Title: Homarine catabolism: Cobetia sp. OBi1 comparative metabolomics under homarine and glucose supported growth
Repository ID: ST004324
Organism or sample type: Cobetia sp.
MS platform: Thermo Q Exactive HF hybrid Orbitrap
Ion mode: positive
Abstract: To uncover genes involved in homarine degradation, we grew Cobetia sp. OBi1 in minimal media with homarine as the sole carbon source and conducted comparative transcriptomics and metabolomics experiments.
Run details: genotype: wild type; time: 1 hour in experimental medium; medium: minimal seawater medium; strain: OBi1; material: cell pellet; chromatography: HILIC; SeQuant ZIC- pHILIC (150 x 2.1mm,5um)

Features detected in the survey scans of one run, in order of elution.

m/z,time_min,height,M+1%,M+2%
328.165,2.27,5.7e4,-,-
134.081,2.27,5.1e4,-,-
124.076,2.27,4.2e4,-,-
89.060,2.27,4.0e4,-,-
166.087,2.27,3.8e4,-,-
233.150,2.27,3.7e4,-,-
287.136,2.27,3.4e4,-,-
286.176,2.27,3.4e4,-,-
313.178,2.27,2.7e4,-,-
184.134,2.27,2.4e4,-,-
116.071,2.27,2.4e4,-,-
210.113,2.27,2.2e4,-,-
228.123,2.27,2.2e4,-,-
187.144,2.27,1.9e4,-,-
123.081,2.27,1.7e4,-,-
227.139,2.27,1.6e4,-,-
152.107,2.27,1.5e4,-,-
232.155,2.27,1.4e4,-,-
217.107,2.27,1.4e4,-,-
200.128,2.27,1.4e4,-,-
198.113,2.27,1.2e4,-,-
334.223,2.27,1.1e4,-,-
114.055,2.27,9.7e3,-,-
144.102,2.27,9.7e3,-,-
137.071,2.27,9.3e3,-,-
226.054,2.27,8.6e3,-,-
119.085,2.27,8.5e3,-,-
136.022,2.27,8.1e3,-,-
170.118,2.29,9.9e4,-,-
192.096,2.29,9.8e4,-,-
360.249,2.29,8.9e4,-,-
315.191,2.29,8.2e4,-,-
188.128,2.29,7.8e4,-,-
654.268,2.29,7.4e4,34,-
247.167,2.29,6.8e4,-,-
215.139,2.29,6.0e4,-,-
233.186,2.29,6.0e4,-,-
142.123,2.29,4.7e4,-,-
193.103,2.29,3.1e4,-,-
189.124,2.29,2.9e4,-,-
90.056,2.29,2.8e4,-,-
358.236,2.29,2.7e4,-,-
154.087,2.29,2.7e4,-,-
134.090,2.29,2.1e4,-,-
125.096,2.29,1.8e4,-,-
676.250,2.29,1.3e4,-,-
107.086,2.29,1.2e4,-,-
139.087,2.29,1.1e4,-,-
670.373,2.31,4.6e4,-,-
647.297,2.31,3.6e4,29,-
315.301,2.31,2.5e4,-,-
139.018,2.31,2.3e4,-,-
330.264,2.31,1.5e4,-,-
219.098,2.31,1.3e4,-,-
172.097,2.31,1.2e4,-,-
126.075,2.31,1.0e4,-,-
160.097,2.31,1.0e4,-,-
101.116,2.31,9.4e3,-,-
92.071,2.32,1.1e4,-,-
112.059,2.32,8.2e3,-,-
329.280,2.34,2.2e4,-,-
147.081,2.34,1.7e4,-,-
198.124,2.34,1.4e4,-,-
185.128,2.34,1.3e4,-,-
231.252,2.34,1.2e4,-,-
536.166,2.34,9.5e3,-,-
225.208,2.36,9.9e4,15,-
127.073,2.36,9.5e4,-,-
194.118,2.36,8.6e4,-,-
105.074,2.36,6.1e4,-,-
128.954,2.36,4.1e4,-,-
250.051,2.36,3.7e4,-,-
139.050,2.36,2.2e4,-,-
236.074,2.36,1.5e4,-,-
172.153,2.36,1.1e4,-,-
174.186,2.36,1.1e4,-,-
298.097,2.37,1.1e5,14,-
193.095,2.37,1.8e4,-,-
202.217,2.37,1.6e4,-,-
144.928,2.37,1.4e4,-,-
227.271,2.37,9.1e3,-,-
148.035,2.37,8.7e3,-,-
164.136,2.37,8.3e3,-,-
87.064,2.37,8.3e3,-,-
278.903,2.37,8.1e3,-,-
107.090,2.39,8.3e3,-,-
112.062,2.41,9.5e4,-,-
423.183,2.41,1.5e4,-,-
82.066,2.41,1.4e4,-,-
234.919,2.41,1.4e4,-,-
94.046,2.41,1.2e4,-,-
114.128,2.41,9.4e3,-,-
324.846,2.42,1.3e4,-,-
251.985,2.42,9.7e3,-,-
132.965,2.42,9.7e3,-,-
103.956,2.44,3.3e4,-,-
251.223,2.44,1.2e4,-,-
190.958,2.44,1.1e4,-,-
445.166,2.46,1.5e4,-,-
310.926,2.46,1.0e4,-,-
